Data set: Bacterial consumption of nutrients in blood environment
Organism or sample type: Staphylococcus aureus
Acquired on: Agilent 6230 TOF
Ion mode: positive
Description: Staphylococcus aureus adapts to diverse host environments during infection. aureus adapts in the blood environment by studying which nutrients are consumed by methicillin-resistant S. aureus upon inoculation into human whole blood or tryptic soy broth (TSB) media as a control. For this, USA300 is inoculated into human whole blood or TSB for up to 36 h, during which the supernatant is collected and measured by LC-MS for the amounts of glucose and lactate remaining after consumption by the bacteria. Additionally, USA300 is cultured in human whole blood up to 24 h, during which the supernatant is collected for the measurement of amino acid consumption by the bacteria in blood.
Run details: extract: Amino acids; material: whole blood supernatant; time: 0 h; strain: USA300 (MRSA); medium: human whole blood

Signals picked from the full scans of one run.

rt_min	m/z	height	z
7.18	201.070	1.3e4	-
7.18	228.024	8.0e3	-
7.19	70.066	1.1e4	-
7.21	160.036	2.1e4	-
7.21	157.099	2.0e4	-
7.24	133.063	8.4e3	-
7.33	582.866	1.7e4	-
7.34	650.853	1.5e4	-
7.36	173.074	4.5e4	-
7.36	60.067	3.9e4	-
7.36	310.918	3.8e4	-
7.39	378.905	3.1e4	-
7.39	446.892	2.8e4	-
7.39	514.879	2.1e4	-
7.39	870.787	8.8e3	-
7.41	129.067	2.8e4	-
7.48	734.813	1.1e4	-
7.49	938.774	7.8e3	-
7.51	666.826	9.6e3	-
7.51	802.800	8.9e3	-
7.61	327.019	9.1e3	-
7.64	207.017	1.2e4	-
7.64	342.994	8.5e3	-
7.66	259.033	9.1e3	-
7.71	169.082	1.2e4	-
7.73	201.076	1.4e4	-
7.79	60.079	3.8e4	-
7.81	202.071	1.3e4	-
7.83	173.076	3.9e4	-
7.86	265.178	9.5e3	-
7.89	397.227	8.7e3	-
7.93	422.306	7.8e3	-
7.94	176.015	2.6e4	-
7.94	517.252	9.4e3	-
7.98	598.840	1.1e4	-
8.03	140.032	2.0e4	-
8.06	818.774	7.9e3	-
8.08	98.058	1.7e4	-
8.09	141.076	3.3e4	-
8.09	530.853	1.5e4	-
8.14	198.114	4.5e4	1
8.16	193.158	2.1e4	-
8.16	208.061	1.9e4	-
8.16	232.984	7.9e3	-
8.18	166.085	8.0e3	-
8.19	247.242	2.0e4	-
8.19	258.159	1.7e4	-
8.19	224.034	1.0e4	-
8.19	159.043	9.0e3	-
8.19	750.786	8.2e3	-
8.23	191.177	1.0e4	-
8.23	322.191	8.3e3	-
8.23	112.054	8.2e3	-
8.24	114.034	1.2e4	-
8.26	881.359	8.0e3	-
8.28	215.969	1.5e4	-
8.29	111.044	1.2e4	-
8.34	326.892	2.4e4	-
8.34	462.867	1.8e4	-
8.38	485.266	1.2e4	-
8.38	305.163	8.0e3	-
8.41	182.137	1.1e4	-
8.41	147.117	9.8e3	-
8.44	169.089	1.3e4	-
8.44	125.061	1.1e4	-
8.44	149.979	1.0e4	-
8.48	233.083	8.5e3	-
8.48	142.115	7.9e3	-
8.49	108.951	1.4e4	-
8.53	614.814	9.6e3	-
8.53	485.272	8.5e3	-
8.56	823.221	1.0e4	-
8.58	471.112	2.6e4	-
8.58	478.841	1.2e4	-
8.59	415.049	2.7e4	-
8.59	394.880	2.0e4	-
8.59	576.498	8.0e3	1
8.61	553.373	4.8e4	1
8.61	182.062	1.4e4	-
8.63	169.087	1.2e4	-
8.63	497.261	8.7e3	-
8.63	305.166	8.2e3	-
8.64	575.494	2.0e4	-
8.64	422.308	1.1e4	-
8.64	546.828	9.9e3	-
8.66	166.096	9.2e3	-
8.66	358.986	8.8e3	-
8.66	265.174	8.6e3	-
8.68	124.078	2.6e4	-
8.68	322.192	7.7e3	-
8.73	397.247	1.1e4	-
8.76	83.062	1.0e4	-
8.76	278.219	1.0e4	-
8.76	158.159	9.1e3	-
8.78	116.113	1.1e4	-
8.78	430.252	1.1e4	-
8.78	230.163	8.0e3	-
8.79	62.062	2.1e4	-
8.79	295.214	9.3e3	-
8.81	176.112	2.4e4	-
8.84	391.215	1.3e4	-
8.84	269.111	1.0e4	-
8.86	176.015	3.1e4	-
8.86	769.156	8.3e3	-
8.88	224.034	1.4e4	-
8.89	198.114	4.4e4	1
8.89	182.116	9.9e3	-
8.89	158.158	9.8e3	-
8.91	166.057	1.4e4	-
8.91	112.055	1.2e4	-
8.91	277.118	1.1e4	-
8.91	235.168	8.8e3	-
8.91	674.378	8.0e3	-
8.93	247.244	4.7e4	1
8.93	208.062	1.4e4	-
8.94	345.230	2.6e4	1
8.94	262.185	2.5e4	-
8.94	218.155	7.9e3	-
8.96	116.116	1.3e4	-
8.96	125.065	9.0e3	-
8.98	475.332	3.3e4	2
8.98	147.106	9.2e3	-
8.99	322.188	8.3e3	-
9.01	517.316	2.1e4	2
9.01	464.342	9.9e3	-
9.03	484.821	1.2e4	-
9.04	410.856	1.4e4	-
9.04	559.295	1.2e4	2
9.06	258.906	3.6e4	-
9.08	562.803	8.5e3	-
9.09	526.303	1.2e4	-
9.09	409.199	9.0e3	-
9.09	578.778	8.9e3	-
9.11	342.870	2.2e4	-
9.11	494.818	1.1e4	-
9.11	767.159	9.4e3	-
9.11	89.065	7.7e3	-
9.13	104.102	2.1e4	-
9.13	69.041	1.5e4	-
9.13	75.040	1.4e4	-
9.13	338.341	1.3e4	-
9.13	328.283	1.2e4	-
9.13	277.104	1.2e4	-
9.13	83.055	1.1e4	-
9.13	401.267	9.3e3	-
9.14	547.368	1.3e4	1
9.18	274.872	4.1e4	-
9.18	368.240	3.0e4	-
9.18	84.076	2.5e4	-
9.18	358.834	1.8e4	-
9.18	417.039	1.6e4	-
9.18	394.352	1.5e4	-
9.18	127.011	1.2e4	-
9.18	269.100	1.1e4	-
9.18	448.253	1.0e4	-
9.18	78.086	1.0e4	-
9.18	422.303	1.0e4	-
9.18	133.132	1.0e4	-
9.18	445.292	9.5e3	-
9.19	426.831	1.5e4	-
9.19	267.120	1.1e4	-
9.19	401.277	1.0e4	-
9.19	192.918	1.0e4	-
9.21	417.047	1.8e4	-
9.21	635.417	8.1e3	-
9.23	140.026	4.5e4	1
9.23	102.122	4.0e4	-
9.23	415.042	2.7e4	-
9.23	88.072	2.7e4	-
9.23	471.105	2.5e4	-
9.23	150.124	1.4e4	-
9.23	447.139	1.4e4	-
9.23	442.795	1.2e4	-
9.23	405.108	1.1e4	-
9.23	267.109	1.1e4	-
9.23	276.871	1.0e4	-
9.23	192.908	9.8e3	-
9.23	129.097	8.8e3	-
9.23	435.200	8.0e3	-
9.23	124.011	7.8e3	-
9.23	143.114	7.7e3	-
9.24	274.883	4.3e4	-
9.24	113.005	1.0e4	-
9.24	276.882	1.0e4	-
9.24	460.315	7.9e3	-
9.26	124.929	4.7e4	-
9.26	442.805	1.2e4	-
9.26	591.393	9.9e3	-
9.26	526.770	8.6e3	-
9.26	182.146	8.5e3	-
9.29	206.895	4.5e4	-
9.29	290.857	2.5e4	-
9.29	163.959	1.3e4	-
9.29	321.145	9.8e3	-
9.29	292.132	8.5e3	-
9.31	208.893	1.1e4	-
9.31	526.775	9.4e3	-
9.31	445.302	8.7e3	-
9.33	182.067	2.9e4	-
9.33	397.262	2.8e4	-
9.33	241.164	2.2e4	1
9.33	358.845	2.1e4	-
9.33	144.110	1.2e4	-
9.33	473.339	1.0e4	-
9.33	489.321	9.1e3	1
9.33	385.285	7.8e3	-
9.34	662.736	7.8e3	-
9.36	561.236	8.6e3	-
9.36	292.856	8.6e3	-
9.36	374.819	8.4e3	-
9.38	525.304	3.4e4	2
9.38	484.315	3.0e4	-
9.38	472.332	1.9e4	2
9.38	567.287	1.6e4	2
9.38	503.342	1.5e4	-
9.38	401.131	1.4e4	-
9.38	594.750	8.9e3	-
9.38	575.271	8.7e3	2
9.38	690.361	7.9e3	1
9.39	206.883	4.5e4	-
9.39	274.872	4.1e4	-
9.39	171.182	4.0e4	-
9.39	139.031	3.6e4	-
9.39	131.113	3.1e4	-
9.39	503.334	1.4e4	1
9.39	510.783	1.3e4	-
9.39	442.795	1.2e4	-
9.39	475.323	1.2e4	-
9.39	517.306	1.1e4	-
9.39	473.325	1.0e4	1
9.39	276.870	9.5e3	-
9.39	445.292	8.9e3	-
9.39	374.808	8.8e3	-
9.39	429.293	8.4e3	-
9.41	652.407	3.9e4	1
9.41	490.226	1.1e4	-
9.41	430.259	9.5e3	-
9.43	510.791	1.2e4	-
9.43	284.041	1.1e4	-
9.43	365.173	9.0e3	-
9.44	124.918	4.3e4	-
9.44	88.072	3.2e4	-
9.44	241.152	2.2e4	-
9.44	194.115	2.1e4	-
9.44	173.027	1.6e4	-
9.44	426.822	1.5e4	-
9.44	256.168	1.3e4	-
9.44	152.065	1.2e4	-
9.44	547.360	1.1e4	-
9.44	284.028	1.0e4	-
9.44	208.882	1.0e4	-
9.44	129.098	1.0e4	-
9.44	158.149	8.8e3	-
9.44	192.908	8.6e3	-
9.48	184.103	4.3e4	-
9.48	277.117	1.3e4	-
9.48	141.038	8.9e3	-
9.49	184.091	4.3e4	-
9.49	164.989	3.9e4	-
9.49	123.009	3.5e4	-
9.49	124.076	1.8e4	-
9.49	90.087	1.5e4	-
9.49	149.014	1.1e4	-
9.49	422.302	1.0e4	-
9.49	112.995	9.9e3	-
9.51	164.118	1.6e4	-
9.51	453.216	1.1e4	-
9.51	141.002	8.0e3	-
9.53	233.088	1.8e4	-
9.54	674.359	8.3e3	1
9.56	127.020	1.3e4	-
9.56	155.134	1.1e4	-
9.56	712.385	8.0e3	-
9.56	680.473	7.7e3	1
9.57	418.223	1.3e4	-
9.59	123.018	3.8e4	-
9.59	459.318	1.9e4	-
9.62	473.110	1.7e4	-
9.62	825.220	8.9e3	-
9.64	147.113	1.3e4	-
9.67	244.144	1.1e4	-
9.69	236.135	1.3e4	-
9.72	112.900	1.2e4	-
9.72	266.164	9.7e3	-
9.72	295.220	8.3e3	-
9.72	578.392	8.1e3	-
9.74	429.302	1.1e4	-
9.74	231.113	9.5e3	-
9.77	497.264	1.2e4	1
9.77	424.294	8.5e3	-
9.79	139.042	3.9e4	-
9.79	133.141	1.5e4	-
9.79	161.144	1.4e4	-
9.79	505.193	9.5e3	-
9.79	391.091	8.5e3	-
9.79	357.249	8.4e3	-
9.79	115.093	7.9e3	-
9.81	400.132	3.0e4	-
9.81	155.130	1.3e4	-
9.81	292.130	9.5e3	-
9.82	385.285	8.1e3	-
9.84	553.375	4.3e4	-
9.84	405.118	1.6e4	-
9.84	311.137	1.1e4	-
9.84	409.197	8.2e3	-
9.86	399.296	2.1e4	-
9.86	422.310	1.6e4	-
9.86	636.427	7.8e3	-
9.87	123.010	3.5e4	-
9.87	400.124	3.3e4	-
9.87	157.044	1.8e4	-
9.87	459.309	1.8e4	1
9.87	554.372	1.6e4	1
9.87	150.124	1.6e4	-
9.87	503.335	1.3e4	-
9.87	547.362	1.0e4	-
9.87	401.268	9.9e3	-
9.87	141.028	9.4e3	-
9.87	555.369	9.1e3	-
9.87	72.077	9.1e3	-
9.87	591.389	8.1e3	-
9.89	147.118	2.1e4	-
9.89	447.149	1.8e4	1
9.89	124.021	8.1e3	-
9.91	106.088	3.4e4	-
9.91	261.140	1.0e4	-
9.92	353.221	3.7e4	1
9.92	267.108	2.4e4	-
9.92	194.116	2.3e4	-
9.92	173.072	1.7e4	-
9.92	422.302	1.7e4	-
9.92	516.244	1.6e4	-
9.92	256.166	1.6e4	-
9.92	410.847	1.0e4	-
9.92	111.045	9.5e3	-
9.92	409.188	8.0e3	-
9.94	267.118	2.6e4	-
9.96	448.255	1.3e4	-
9.96	385.295	8.4e3	-
9.97	171.182	4.4e4	-
9.97	178.121	3.3e4	-
9.97	186.219	2.5e4	-
9.97	190.044	2.4e4	-
9.97	226.154	1.9e4	-
9.97	90.087	1.4e4	-
9.97	242.923	1.2e4	-
9.97	99.087	1.1e4	-
9.97	57.017	1.1e4	-
9.97	482.302	1.1e4	1
9.97	326.886	1.1e4	-
9.97	217.102	8.9e3	-
9.97	489.317	8.1e3	-
9.99	321.148	1.2e4	-
9.99	217.114	8.9e3	-
9.99	322.196	8.6e3	-
9.99	508.259	8.5e3	-
10.01	137.078	1.6e4	-
10.01	482.310	1.1e4	-
10.01	453.211	9.2e3	-
10.01	228.162	8.6e3	-
10.02	294.205	2.7e4	1
10.02	179.092	2.2e4	-
10.02	152.065	2.0e4	-
10.02	129.098	1.6e4	-
10.02	143.114	1.4e4	-
10.02	321.140	1.2e4	-
10.02	310.201	8.0e3	-
10.04	230.170	1.5e4	-
10.04	430.255	1.1e4	-
10.09	243.035	9.7e3	-
10.09	520.346	8.0e3	-
10.09	300.976	7.9e3	-
10.09	458.382	7.8e3	-
10.09	242.048	7.7e3	-
10.11	256.177	1.8e4	-
10.11	111.052	1.1e4	-
10.16	615.287	1.2e4	1
10.16	84.915	9.7e3	-
10.21	258.153	2.1e4	-
10.21	680.479	1.0e4	-
10.21	380.344	8.1e3	-
10.21	355.282	7.9e3	-
10.26	207.211	9.0e3	-
10.29	61.050	1.3e4	-
10.34	273.172	7.7e3	-
10.36	106.082	4.1e4	-
10.36	96.925	8.2e3	-
10.37	399.311	2.1e4	-
10.41	241.160	1.9e4	-
10.41	435.206	1.3e4	-
10.42	458.385	8.3e3	-
10.42	172.192	7.7e3	-
10.44	355.287	8.8e3	-
10.44	487.364	8.1e3	-
10.47	300.975	1.2e4	-
10.47	263.021	9.3e3	-
10.51	429.316	1.2e4	-
10.51	285.002	8.2e3	-
10.51	278.995	8.0e3	-
10.54	214.135	9.1e3	-
